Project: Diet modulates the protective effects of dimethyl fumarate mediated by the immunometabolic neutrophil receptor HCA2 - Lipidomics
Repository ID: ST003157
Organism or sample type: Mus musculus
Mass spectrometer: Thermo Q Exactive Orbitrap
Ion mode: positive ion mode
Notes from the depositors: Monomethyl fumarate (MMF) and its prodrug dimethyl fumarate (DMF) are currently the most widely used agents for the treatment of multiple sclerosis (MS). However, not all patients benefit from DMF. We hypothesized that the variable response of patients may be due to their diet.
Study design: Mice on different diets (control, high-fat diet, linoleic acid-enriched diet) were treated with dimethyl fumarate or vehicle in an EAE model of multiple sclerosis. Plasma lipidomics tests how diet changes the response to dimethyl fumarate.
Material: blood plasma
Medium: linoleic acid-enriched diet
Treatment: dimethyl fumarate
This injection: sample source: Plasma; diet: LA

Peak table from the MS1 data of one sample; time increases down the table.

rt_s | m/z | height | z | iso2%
703 | 1442.872 | 1.5e6 | 1 | -
703 | 2038.493 | 1.4e6 | 2 | -
703 | 1251.394 | 1.2e6 | - | -
703 | 1669.190 | 1.1e6 | - | -
707 | 1556.162 | 1.3e7 | 1 | 50
707 | 1610.212 | 1.2e7 | 1 | 59
707 | 812.555 | 1.0e7 | 1 | 20
707 | 812.515 | 5.1e6 | - | -
707 | 1634.212 | 5.0e6 | 1 | 87
707 | 1670.708 | 4.5e6 | - | -
707 | 1632.212 | 4.4e6 | 1 | -
707 | 1658.212 | 4.3e6 | 2 | -
707 | 1608.202 | 4.2e6 | 1 | -
707 | 2458.814 | 4.0e6 | - | -
707 | 2064.005 | 3.4e6 | 2 | -
707 | 2481.815 | 3.3e6 | 1 | -
707 | 2470.810 | 3.2e6 | - | -
707 | 631.565 | 3.2e6 | - | -
707 | 1637.230 | 3.1e6 | - | -
707 | 1264.403 | 3.0e6 | 2 | -
707 | 1634.707 | 2.5e6 | 2 | -
707 | 2051.501 | 2.5e6 | 1 | -
707 | 1657.220 | 2.4e6 | - | -
707 | 2042.506 | 2.3e6 | - | -
707 | 1579.143 | 2.2e6 | - | -
707 | 2076.009 | 2.2e6 | 2 | -
707 | 1645.702 | 2.1e6 | - | -
707 | 2435.795 | 1.9e6 | - | -
707 | 1672.718 | 1.9e6 | - | -
707 | 2099.509 | 1.8e6 | - | -
707 | 2030.492 | 1.8e6 | - | -
707 | 1239.395 | 1.8e6 | 2 | -
707 | 2447.799 | 1.7e6 | - | -
707 | 2018.988 | 1.7e6 | - | -
707 | 2044.001 | 1.6e6 | 1 | -
707 | 1625.692 | 1.5e6 | - | -
707 | 1688.178 | 1.4e6 | - | -
707 | 1652.709 | 1.4e6 | - | -
707 | 1233.400 | 1.3e6 | 2 | -
707 | 2032.493 | 1.3e6 | - | -
707 | 1655.203 | 1.1e6 | - | -
707 | 1564.170 | 1.1e6 | - | -
707 | 2431.784 | 1.1e6 | 1 | -
711 | 1646.708 | 4.6e6 | 1 | -
711 | 1252.403 | 3.9e6 | 2 | -
711 | 2053.013 | 3.7e6 | - | -
711 | 1229.410 | 2.5e6 | 2 | -
711 | 813.722 | 2.2e6 | - | -
711 | 2033.995 | 2.0e6 | 2 | -
711 | 2040.507 | 1.9e6 | - | -
711 | 2099.010 | 1.9e6 | - | -
711 | 1615.201 | 1.9e6 | - | -
711 | 2045.502 | 1.9e6 | 1 | -
711 | 1639.203 | 1.9e6 | 2 | -
711 | 1692.702 | 1.8e6 | - | -
711 | 1627.701 | 1.7e6 | 1 | 77
711 | 2058.004 | 1.5e6 | 2 | -
711 | 1630.212 | 1.5e6 | 1 | -
711 | 1680.699 | 1.4e6 | - | -
711 | 2086.497 | 1.4e6 | 1 | -
711 | 836.108 | 1.2e6 | - | -
711 | 847.099 | 1.2e6 | - | -
711 | 2087.004 | 1.2e6 | 1 | -
711 | 2048.000 | 1.0e6 | - | -
711 | 2068.495 | 9.5e5 | - | -
711 | 2072.991 | 9.2e5 | - | -
714 | 796.584 | 6.9e6 | - | -
714 | 812.681 | 5.4e6 | - | -
714 | 1589.164 | 5.0e6 | 1 | -
714 | 1240.402 | 4.8e6 | 2 | -
714 | 797.655 | 3.6e6 | - | -
714 | 1738.193 | 1.9e6 | 1 | -
714 | 1668.192 | 1.5e6 | - | -
714 | 1621.699 | 1.2e6 | - | -
714 | 1663.183 | 1.2e6 | - | -
714 | 842.603 | 1.0e6 | - | -
717 | 1532.200 | 4.7e6 | 1 | 46
717 | 791.614 | 3.4e6 | - | -
717 | 1227.896 | 2.3e6 | 2 | -
717 | 1274.898 | 2.1e6 | - | -
717 | 1287.400 | 1.8e6 | - | -
717 | 1607.216 | 1.5e6 | - | -
717 | 1613.696 | 1.4e6 | 1 | -
717 | 1689.189 | 1.3e6 | - | -
717 | 1604.199 | 1.2e6 | 1 | -
717 | 1678.190 | 8.3e5 | 1 | -
721 | 1558.216 | 6.9e6 | 1 | 57
721 | 1714.194 | 2.8e6 | 1 | 65
721 | 1614.222 | 2.4e6 | - | -
721 | 1554.182 | 2.2e6 | 1 | -
721 | 1207.398 | 1.6e6 | 2 | -
721 | 816.588 | 1.5e6 | - | -
721 | 1194.390 | 1.2e6 | 2 | -
721 | 605.551 | 1.2e6 | - | -
721 | 864.573 | 1.1e6 | - | -
721 | 1261.890 | 1.1e6 | - | -
721 | 1601.696 | 1.1e6 | - | -
721 | 1246.401 | 1.1e6 | - | -
721 | 1214.890 | 1.0e6 | - | -
721 | 1235.405 | 9.5e5 | - | -
721 | 916.603 | 9.1e5 | - | -
721 | 1215.391 | 7.4e5 | - | -
721 | 1220.904 | 6.8e5 | 2 | -
721 | 1579.185 | 5.5e5 | - | -
723 | 742.573 | 6.9e6 | 1 | -
723 | 1580.199 | 5.5e6 | 1 | 65
723 | 835.099 | 1.9e6 | - | -
723 | 970.574 | 1.9e6 | 1 | -
723 | 919.576 | 1.8e6 | 1 | -
723 | 1585.231 | 7.1e5 | - | -
723 | 1570.191 | 7.0e5 | 1 | -
727 | 771.640 | 1.3e6 | - | -
727 | 835.667 | 1.1e6 | - | -
727 | 754.575 | 1.1e6 | - | -
727 | 828.631 | 1.0e6 | - | -
727 | 735.572 | 5.1e5 | - | -
727 | 834.534 | 4.5e5 | - | -
730 | 846.598 | 7.2e6 | 1 | 18
730 | 1468.890 | 1.2e6 | 1 | -
730 | 523.473 | 1.2e6 | 1 | -
730 | 724.607 | 4.3e5 | - | -
730 | 766.573 | 4.0e5 | - | -
730 | 856.582 | 3.4e5 | - | -
733 | 1375.076 | 3.2e6 | 1 | 34
733 | 1309.064 | 1.3e6 | 1 | -
733 | 833.585 | 1.3e6 | - | -
733 | 861.684 | 1.1e6 | - | -
733 | 892.557 | 9.5e5 | 1 | -
733 | 827.665 | 6.5e5 | - | -
733 | 1703.203 | 5.7e5 | - | -
733 | 1349.059 | 5.3e5 | 1 | -
733 | 804.592 | 5.0e5 | - | -
733 | 643.567 | 4.7e5 | - | -
733 | 558.510 | 4.5e5 | - | -
736 | 631.567 | 1.2e7 | 1 | 10
736 | 563.465 | 7.7e6 | 1 | 7
736 | 794.571 | 5.1e6 | 1 | -
736 | 1401.091 | 3.4e6 | 1 | 42
736 | 913.578 | 3.1e6 | 1 | 29
736 | 639.496 | 1.9e6 | - | -
736 | 1335.082 | 1.4e6 | 1 | 35
736 | 653.551 | 1.2e6 | 1 | -
736 | 1103.942 | 1.1e6 | 1 | -
736 | 780.552 | 1.0e6 | 1 | -
736 | 807.573 | 8.5e5 | - | -
736 | 816.551 | 6.6e5 | - | -
736 | 1725.190 | 3.9e5 | - | -
736 | 709.516 | 3.8e5 | - | -
736 | 830.570 | 2.9e5 | - | -
736 | 853.569 | 2.8e5 | - | -
738 | 549.488 | 4.9e6 | 1 | -
738 | 908.623 | 4.0e6 | 1 | 16
738 | 1155.973 | 3.9e6 | 1 | 29
738 | 1129.957 | 3.8e6 | 1 | -
738 | 770.570 | 3.6e6 | 1 | -
738 | 702.545 | 2.8e6 | 1 | -
738 | 584.526 | 2.5e6 | 1 | -
738 | 629.552 | 1.8e6 | 1 | -
738 | 935.562 | 1.2e6 | 1 | -
738 | 792.553 | 6.6e5 | - | -
738 | 772.586 | 6.4e5 | - | -
738 | 724.527 | 5.8e5 | - | -
738 | 1003.551 | 5.2e5 | - | -
738 | 1361.096 | 4.0e5 | - | -
738 | 804.552 | 3.8e5 | - | -
738 | 784.623 | 3.4e5 | - | -
741 | 778.576 | 1.1e7 | 1 | 14
741 | 958.690 | 5.1e6 | 1 | 17
741 | 665.513 | 4.9e6 | 1 | -
741 | 844.619 | 3.1e6 | 1 | -
741 | 637.556 | 2.4e6 | 1 | -
741 | 660.558 | 1.4e6 | 1 | -
741 | 801.560 | 9.1e5 | - | -
741 | 643.531 | 5.8e5 | - | -
744 | 615.496 | 5.2e6 | 1 | -
744 | 890.587 | 3.9e6 | 1 | -
744 | 928.602 | 1.8e6 | 1 | -
744 | 728.560 | 1.3e6 | 1 | -
744 | 1412.117 | 5.0e5 | - | -
744 | 339.289 | 4.3e5 | - | -
744 | 1411.113 | 2.9e5 | - | -
748 | 1427.106 | 4.0e6 | 1 | 49
748 | 984.706 | 3.2e6 | 1 | 23
748 | 575.504 | 3.1e6 | 1 | -
748 | 1630.215 | 2.3e6 | 1 | -
748 | 610.541 | 2.2e6 | - | -
748 | 865.649 | 1.9e6 | 1 | -
748 | 605.551 | 1.8e6 | 1 | -
748 | 1620.192 | 1.3e6 | - | -
748 | 1590.179 | 1.2e6 | 1 | 90
748 | 1770.295 | 9.0e5 | 1 | -
748 | 774.930 | 7.0e5 | - | -
748 | 690.581 | 5.0e5 | - | -
748 | 1540.168 | 3.4e5 | - | -
751 | 1612.227 | 1.2e7 | 1 | 53
751 | 1650.238 | 9.5e6 | 1 | 44
751 | 812.555 | 9.5e6 | 1 | 16
751 | 1608.231 | 5.7e6 | 1 | 54
751 | 1564.168 | 5.2e6 | 1 | 53
751 | 1634.209 | 4.4e6 | 1 | 67
